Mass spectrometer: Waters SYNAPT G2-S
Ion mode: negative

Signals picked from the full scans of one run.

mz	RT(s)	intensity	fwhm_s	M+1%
358.197	170	5.0e2	7	-
124.048	170	3.9e2	15	-
529.070	170	3.5e2	13	-
301.038	170	3.1e2	13	-
289.075	170	2.8e2	6	-
340.188	170	2.8e2	6	-
293.016	171	4.0e3	10	19
253.050	171	3.9e3	4	-
121.065	171	3.5e3	5	11
243.123	171	1.6e3	5	-
202.108	171	1.5e3	4	-
213.076	171	1.2e3	8	-
348.149	171	1.1e3	6	-
254.103	171	1.1e3	4	-
167.035	171	9.2e2	9	-
403.161	171	8.8e2	4	-
521.168	171	8.7e2	4	-
427.070	171	8.6e2	6	-
307.175	171	6.2e2	11	-
324.968	171	5.8e2	4	-
535.110	171	4.7e2	14	-
190.018	171	3.9e2	46	-
333.122	171	3.5e2	5	-
262.111	171	3.3e2	9	-
329.160	171	3.2e2	12	-
249.012	171	2.7e2	7	-
373.151	172	2.2e3	4	-
263.149	172	1.5e3	4	-
417.177	172	1.4e3	7	28
282.968	172	1.1e3	18	-
132.045	172	1.1e3	14	-
213.113	172	8.9e2	4	-
513.015	172	8.9e2	11	-
259.117	172	8.1e2	4	-
187.133	172	7.3e2	6	-
367.143	172	5.7e2	15	-
181.014	172	4.1e2	4	-
503.082	172	3.6e2	4	-
232.976	172	3.1e2	12	-
525.036	172	2.3e2	19	-
399.127	172	2.2e2	6	-
480.004	173	2.1e3	10	20
427.198	173	1.1e3	4	-
283.155	173	1.1e3	4	-
251.103	173	1.0e3	5	-
446.994	173	9.3e2	7	-
495.978	173	7.4e2	10	-
614.191	173	6.7e2	7	-
647.203	173	5.6e2	3	-
319.140	174	3.9e3	4	-
123.045	174	3.7e3	31	-
223.061	174	2.3e3	4	-
277.129	174	2.0e3	6	-
547.145	174	1.6e3	4	-
335.170	174	1.1e3	6	-
385.114	174	1.1e3	3	-
229.108	174	9.2e2	6	-
419.192	174	8.4e2	10	-
449.201	174	3.8e2	11	-
243.033	174	3.5e2	6	-
849.284	175	3.9e3	4	36
463.089	175	2.2e3	6	-
847.265	175	7.1e2	9	-
418.208	175	6.8e2	10	-
347.171	175	4.7e2	10	-
279.017	175	2.9e2	8	-
691.099	176	3.1e3	5	36
477.104	176	2.8e3	5	-
201.113	176	1.7e3	5	-
680.070	176	1.7e3	6	-
193.050	176	1.4e3	6	-
713.079	176	1.2e3	6	-
513.066	176	7.9e2	5	-
183.102	176	7.2e2	7	-
545.005	176	6.3e2	5	-
915.154	176	5.7e2	4	-
415.162	176	4.3e2	6	-
389.143	176	3.8e2	7	-
299.056	178	2.7e3	4	-
714.114	178	2.1e3	4	-
307.140	178	2.1e3	5	-
119.050	178	2.1e3	5	-
204.066	178	1.9e3	6	-
949.200	178	1.3e3	4	-
633.123	178	1.2e3	6	-
236.095	178	6.0e2	9	-
346.096	179	3.5e3	7	-
171.102	179	3.3e3	6	-
228.124	179	3.1e3	3	-
359.134	179	2.2e3	5	-
256.119	179	2.0e3	7	-
153.091	179	7.5e2	12	-
424.162	179	5.3e2	3	-
257.140	179	4.6e2	3	-
685.178	179	3.6e2	6	-
145.013	179	3.4e2	20	-
379.164	179	3.2e2	9	-
467.060	180	4.2e3	6	27
364.180	180	3.6e3	15	-
416.157	180	1.7e3	4	-
